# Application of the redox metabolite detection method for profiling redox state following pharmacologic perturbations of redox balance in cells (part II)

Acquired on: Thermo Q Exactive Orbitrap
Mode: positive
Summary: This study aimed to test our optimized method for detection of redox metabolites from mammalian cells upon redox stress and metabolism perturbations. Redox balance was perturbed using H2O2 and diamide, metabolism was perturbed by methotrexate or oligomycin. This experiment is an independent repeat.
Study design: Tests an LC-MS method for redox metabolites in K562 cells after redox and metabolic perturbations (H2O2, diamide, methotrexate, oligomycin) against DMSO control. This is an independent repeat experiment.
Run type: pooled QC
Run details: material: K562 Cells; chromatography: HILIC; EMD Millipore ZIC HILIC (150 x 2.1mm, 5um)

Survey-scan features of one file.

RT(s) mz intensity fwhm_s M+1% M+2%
623 165.088 3.3e5 22 - -
623 175.119 1.7e5 17 - -
623 450.018 1.4e5 26 - -
623 137.046 1.1e5 11 - -
623 277.046 9.9e4 11 - -
623 349.135 7.7e4 9 - -
623 131.162 6.6e4 30 - -
623 262.150 6.3e4 9 - -
625 144.048 1.1e6 24 - -
625 129.138 9.1e5 11 - -
625 158.165 5.0e5 22 - -
625 235.092 3.9e5 15 - -
625 231.026 2.7e5 15 - -
625 263.012 2.6e5 11 - -
625 492.008 2.3e5 24 - -
625 730.236 1.1e5 11 - -
625 72.081 1.1e5 22 - -
625 347.167 1.1e5 9 - -
625 371.035 8.9e4 9 - -
625 265.126 8.5e4 9 - -
625 237.996 8.2e4 22 - -
625 204.134 8.2e4 9 - -
625 297.084 7.1e4 11 - -
625 401.139 6.6e4 13 - -
627 157.080 5.1e5 20 - -
627 110.071 4.2e5 22 - -
627 234.076 3.6e5 15 - -
627 232.140 3.5e5 11 - -
627 400.148 3.2e5 17 - -
627 349.054 3.1e5 15 - -
627 112.112 3.0e5 13 - -
627 187.071 2.0e5 13 - -
627 255.008 1.8e5 13 - -
627 293.084 1.4e5 9 - -
627 174.998 1.2e5 13 - -
627 318.201 1.2e5 9 - -
627 157.074 1.0e5 17 - -
627 236.998 9.5e4 9 - -
627 250.051 9.1e4 9 - -
627 258.662 9.0e4 17 - -
627 158.096 8.8e4 22 - -
627 233.042 8.8e4 9 - -
627 156.987 8.0e4 11 - -
627 141.041 7.4e4 11 - -
627 353.061 5.7e4 9 - -
627 154.086 5.7e4 15 - -
627 169.133 5.6e4 22 - -
627 300.201 5.5e4 9 - -
627 399.249 5.1e4 15 - -
629 184.065 3.1e5 13 - -
629 142.026 2.6e5 15 - -
629 276.155 2.3e5 11 - -
629 233.026 1.8e5 15 - -
629 208.044 1.5e5 11 - -
629 294.054 1.4e5 150 - -
629 274.990 1.4e5 13 - -
629 186.062 1.3e5 15 - -
629 164.008 1.2e5 13 - -
629 513.976 1.1e5 15 - -
629 428.275 9.5e4 33 - -
629 464.043 9.0e4 15 82 -
629 261.119 8.7e4 11 - -
629 139.098 8.2e4 35 - -
629 448.362 7.8e4 30 - -
629 436.073 6.9e4 11 - -
629 332.331 6.5e4 17 - -
631 253.008 5.0e5 20 - -
631 144.982 2.9e5 169 - -
631 231.011 2.2e5 11 - -
631 241.048 1.6e5 11 - -
631 287.052 8.6e4 13 - -
631 285.200 7.7e4 22 - -
631 327.044 6.7e4 9 - -
631 278.202 6.3e4 17 - -
631 128.070 5.8e4 13 - -
631 150.027 5.4e4 9 - -
631 251.185 5.3e4 20 - -
634 262.103 4.2e5 37 - -
636 338.076 6.1e5 13 - -
636 221.076 4.2e5 20 - -
636 261.108 2.5e5 15 - -
636 436.865 2.3e5 17 - -
636 262.906 2.2e5 17 - -
636 243.097 2.0e5 13 - -
636 97.028 1.9e5 17 - -
636 452.843 1.8e5 17 - -
636 276.084 1.6e5 9 - -
636 358.875 1.5e5 15 - -
636 213.015 1.4e5 20 - -
636 237.107 1.0e5 13 - -
636 293.097 9.5e4 19 - -
636 550.822 9.5e4 11 - -
636 332.884 9.0e4 15 - -
636 373.911 8.6e4 15 - -
636 254.086 8.1e4 17 - -
636 275.934 7.6e4 13 - -
636 357.933 7.3e4 13 - -
636 314.074 7.0e4 11 - -
636 129.066 6.1e4 13 - -
636 113.107 6.1e4 26 - -
636 136.931 5.9e4 13 - -
638 416.860 1.1e6 13 - -
638 438.842 1.1e6 13 - -
638 142.948 6.8e5 20 - -
638 138.055 6.2e5 15 - -
638 460.824 4.4e5 13 - -
638 414.884 4.2e5 17 14 -
638 144.065 3.4e5 19 - -
638 209.059 3.3e5 15 - -
638 475.094 3.1e5 22 24 -
638 336.893 3.0e5 15 - -
638 192.050 2.9e5 26 - -
638 212.032 2.9e5 13 - -
638 176.961 2.8e5 15 - -
638 240.924 2.2e5 17 - -
638 145.049 1.9e5 22 - -
638 230.042 1.8e5 30 - -
638 168.065 1.6e5 17 - -
638 256.927 1.5e5 19 - -
638 528.838 1.4e5 13 - -
638 218.984 1.4e5 37 - -
638 203.006 1.4e5 15 - -
638 658.740 1.3e5 11 - -
638 260.052 1.1e5 19 - -
638 382.959 9.7e4 11 - -
638 204.050 9.4e4 17 - -
638 177.958 9.4e4 13 - -
638 482.805 9.2e4 13 - -
638 400.900 9.1e4 11 - -
638 950.708 8.3e4 9 - -
638 187.079 7.7e4 9 - -
638 253.102 7.1e4 11 - -
638 404.941 5.7e4 11 - -
638 650.759 5.6e4 9 - -
638 112.039 5.4e4 9 - -
640 430.861 5.2e5 19 - -
640 218.124 3.1e5 13 - -
640 306.094 3.0e5 24 - -
640 196.961 2.1e5 15 - -
640 288.084 2.0e5 9 - -
640 433.886 1.5e5 11 - -
640 504.963 9.2e4 11 - -
640 338.901 8.4e4 11 - -
640 700.918 8.3e4 11 - -
640 304.248 6.3e4 20 - -
640 602.941 6.1e4 9 - -
640 172.133 5.1e4 15 - -
642 245.056 1.1e6 13 - -
642 190.107 3.9e5 202 - -
642 482.996 3.8e5 17 - -
642 500.023 3.4e5 17 - -
642 638.927 2.1e5 11 - -
642 228.232 1.7e5 473 - -
642 207.005 1.5e5 15 - -
642 267.038 1.3e5 9 - -
642 660.909 1.3e5 9 - -
642 402.977 1.1e5 15 - -
642 223.063 1.0e5 15 - -
642 290.123 9.9e4 144 - -
642 260.196 7.6e4 13 - -
642 203.183 7.3e4 33 - -
642 504.979 6.7e4 13 - -
642 156.029 6.4e4 11 - -
642 100.039 5.8e4 13 - -
642 266.109 5.6e4 9 - -
642 265.008 5.3e4 9 - -
644 184.066 4.5e5 28 - -
644 109.028 4.3e5 15 - -
644 357.055 3.9e5 11 - -
644 271.041 3.1e5 13 - -
644 170.058 2.4e5 48 - -
644 134.027 2.3e5 13 - -
644 174.039 2.1e5 43 - -
644 278.994 1.7e5 11 - -
644 667.121 1.2e5 19 - -
644 376.970 1.0e5 11 - -
644 305.000 1.0e5 17 - -
644 278.063 8.8e4 19 - -
644 88.021 8.4e4 13 - -
644 100.076 8.3e4 37 - -
644 184.088 7.7e4 30 - -
644 141.018 7.3e4 28 - -
644 280.989 6.7e4 9 - -
644 494.937 6.4e4 9 - -
644 483.103 5.8e4 9 - -
644 166.107 5.6e4 87 - -
647 184.049 8.1e5 11 - -
647 248.087 8.0e5 17 10 -
647 184.082 3.8e5 26 - -
647 171.005 3.7e5 13 - -
647 389.131 3.4e5 13 - -
647 192.987 2.0e5 11 - -
647 163.060 1.8e5 9 - -
647 158.154 1.8e5 248 - -
647 854.121 1.7e5 13 - -
647 233.113 1.6e5 11 - -
647 226.128 1.5e5 15 - -
647 180.086 1.5e5 43 - -
647 240.026 1.4e5 11 - -
647 219.174 1.3e5 246 - -
